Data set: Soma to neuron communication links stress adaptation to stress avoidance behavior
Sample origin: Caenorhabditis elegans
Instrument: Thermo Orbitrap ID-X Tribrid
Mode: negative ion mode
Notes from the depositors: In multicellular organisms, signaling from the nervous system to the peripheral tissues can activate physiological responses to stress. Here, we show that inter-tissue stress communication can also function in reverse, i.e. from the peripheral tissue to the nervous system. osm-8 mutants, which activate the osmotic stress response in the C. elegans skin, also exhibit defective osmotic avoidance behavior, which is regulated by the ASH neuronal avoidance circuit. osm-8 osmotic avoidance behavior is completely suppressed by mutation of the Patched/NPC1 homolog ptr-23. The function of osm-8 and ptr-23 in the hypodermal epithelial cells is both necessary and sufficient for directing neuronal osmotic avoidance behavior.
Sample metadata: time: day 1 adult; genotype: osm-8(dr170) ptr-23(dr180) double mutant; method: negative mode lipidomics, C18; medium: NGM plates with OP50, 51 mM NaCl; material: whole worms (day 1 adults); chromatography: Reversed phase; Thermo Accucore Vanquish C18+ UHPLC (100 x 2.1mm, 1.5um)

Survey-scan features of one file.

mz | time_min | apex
591.3384 | 10.14 | 6.8e4
301.0928 | 10.14 | 6.6e4
483.3323 | 10.14 | 6.3e4
471.2960 | 10.14 | 6.1e4
353.3058 | 10.14 | 5.8e4
411.3839 | 10.14 | 5.8e4
513.3065 | 10.14 | 4.9e4
257.2396 | 10.14 | 4.7e4
473.3116 | 10.14 | 4.5e4
844.5098 | 10.17 | 1.9e5
1348.8433 | 10.17 | 1.7e5
585.2978 | 10.17 | 1.4e5
713.4975 | 10.17 | 1.4e5
589.3226 | 10.17 | 1.2e5
798.5280 | 10.17 | 1.1e5
692.3228 | 10.17 | 9.3e4
745.4020 | 10.17 | 8.4e4
397.2956 | 10.17 | 8.0e4
482.3272 | 10.17 | 6.7e4
585.2898 | 10.17 | 6.4e4
455.3738 | 10.17 | 5.6e4
453.3581 | 10.17 | 5.1e4
401.2903 | 10.17 | 5.1e4
563.2706 | 10.17 | 4.6e4
355.1759 | 10.19 | 1.3e5
739.5722 | 10.19 | 1.2e5
793.6072 | 10.19 | 9.6e4
367.2850 | 10.19 | 8.6e4
779.4856 | 10.19 | 8.6e4
467.3738 | 10.19 | 6.2e4
257.2120 | 10.19 | 6.0e4
533.3329 | 10.19 | 5.1e4
411.2384 | 10.19 | 4.7e4
673.4805 | 10.22 | 1.8e5
770.5332 | 10.22 | 7.3e4
543.3170 | 10.22 | 5.5e4
589.2863 | 10.22 | 5.3e4
557.2965 | 10.22 | 4.5e4
934.5775 | 10.24 | 1.4e5
724.5147 | 10.24 | 1.1e5
838.5589 | 10.24 | 1.0e5
413.3268 | 10.24 | 6.8e4
513.2702 | 10.24 | 5.5e4
409.2955 | 10.24 | 4.8e4
705.4728 | 10.27 | 1.1e5
725.5927 | 10.27 | 7.4e4
410.3636 | 10.27 | 7.2e4
781.5028 | 10.27 | 7.0e4
462.2423 | 10.27 | 6.4e4
836.5425 | 10.27 | 5.8e4
391.2334 | 10.27 | 5.7e4
573.3277 | 10.27 | 5.6e4
402.2212 | 10.27 | 5.1e4
861.5483 | 10.29 | 2.1e5
404.2003 | 10.29 | 6.0e4
254.2205 | 10.29 | 4.5e4
258.1426 | 10.29 | 4.4e4
897.5481 | 10.32 | 1.1e5
808.5126 | 10.32 | 8.6e4
403.2697 | 10.32 | 7.9e4
722.4639 | 10.32 | 7.7e4
910.5776 | 10.32 | 7.6e4
740.5129 | 10.32 | 6.9e4
473.2025 | 10.32 | 5.0e4
543.2807 | 10.32 | 4.8e4
399.3112 | 10.32 | 4.8e4
685.4805 | 10.34 | 2.9e5
659.5463 | 10.34 | 2.8e5
555.3835 | 10.34 | 1.8e5
371.2435 | 10.34 | 7.9e4
748.5123 | 10.34 | 5.4e4
485.3115 | 10.34 | 5.3e4
349.1864 | 10.34 | 4.7e4
373.2592 | 10.34 | 4.5e4
302.1691 | 10.34 | 4.5e4
662.4761 | 10.37 | 3.4e5
712.4913 | 10.37 | 3.2e5
415.2697 | 10.37 | 7.3e4
455.3010 | 10.37 | 4.6e4
313.0783 | 10.40 | 4.1e5
253.1444 | 10.40 | 1.9e5
328.2572 | 10.40 | 4.6e4
491.2130 | 10.40 | 4.6e4
459.1868 | 10.40 | 4.5e4
724.4911 | 10.42 | 2.0e5
297.0470 | 10.42 | 1.3e5
791.5905 | 10.42 | 1.1e5
325.2383 | 10.42 | 1.1e5
549.5248 | 10.42 | 4.7e4
948.5931 | 10.45 | 3.1e5
849.6197 | 10.45 | 1.8e5
360.1741 | 10.45 | 7.1e4
365.3421 | 10.45 | 4.6e4
700.3236 | 10.47 | 3.0e5
760.5125 | 10.47 | 2.7e5
764.5438 | 10.47 | 1.1e5
728.5229 | 10.47 | 7.4e4
365.2672 | 10.47 | 6.2e4
787.6296 | 10.50 | 3.0e5
471.3324 | 10.50 | 4.8e4
